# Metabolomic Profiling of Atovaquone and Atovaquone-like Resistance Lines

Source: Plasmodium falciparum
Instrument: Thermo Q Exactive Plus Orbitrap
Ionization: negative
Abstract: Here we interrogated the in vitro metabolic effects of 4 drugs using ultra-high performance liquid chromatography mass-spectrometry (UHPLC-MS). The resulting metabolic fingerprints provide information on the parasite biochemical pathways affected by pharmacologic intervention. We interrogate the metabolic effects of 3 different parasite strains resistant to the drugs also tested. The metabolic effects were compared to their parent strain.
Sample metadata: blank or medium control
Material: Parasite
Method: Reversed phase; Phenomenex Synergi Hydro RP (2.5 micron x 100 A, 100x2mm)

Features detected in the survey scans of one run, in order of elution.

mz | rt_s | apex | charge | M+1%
130.051 | 784 | 1.8e5 | - | -
181.048 | 784 | 4.9e4 | - | -
240.124 | 785 | 1.3e5 | - | -
290.214 | 786 | 1.6e5 | 1 | 15
401.302 | 786 | 5.7e4 | - | -
218.103 | 786 | 5.5e4 | - | -
310.200 | 786 | 2.0e5 | 1 | 20
304.177 | 786 | 1.9e5 | 1 | 16
401.339 | 786 | 9.7e4 | 1 | 22
387.323 | 787 | 1.9e5 | 1 | 21
247.155 | 787 | 5.0e4 | - | -
280.132 | 787 | 1.5e5 | - | -
165.103 | 787 | 8.0e4 | - | -
244.155 | 788 | 3.3e5 | 1 | 12
266.212 | 788 | 1.5e5 | 1 | 18
165.056 | 788 | 1.4e5 | - | -
297.134 | 789 | 7.2e4 | - | -
357.156 | 789 | 5.3e4 | - | -
158.082 | 792 | 1.6e5 | - | -
225.074 | 792 | 1.1e5 | - | -
270.171 | 792 | 8.2e4 | - | -
155.035 | 792 | 7.4e4 | - | -
164.035 | 792 | 7.0e4 | - | -
183.066 | 792 | 5.6e4 | - | -
242.213 | 792 | 3.7e5 | 1 | 17
219.124 | 792 | 2.9e5 | - | -
250.121 | 792 | 1.2e5 | - | -
181.098 | 792 | 1.2e5 | - | -
222.113 | 792 | 5.6e4 | - | -
302.197 | 793 | 1.0e5 | - | -
157.051 | 794 | 3.3e5 | 1 | 7
149.024 | 794 | 8.0e4 | - | -
304.230 | 794 | 5.1e4 | - | -
210.114 | 795 | 5.8e4 | - | -
186.077 | 797 | 1.6e5 | - | -
199.007 | 798 | 1.4e5 | - | -
230.140 | 799 | 7.3e4 | - | -
175.078 | 799 | 5.9e4 | - | -
213.075 | 800 | 2.8e5 | 1 | 9
138.971 | 800 | 5.8e4 | - | -
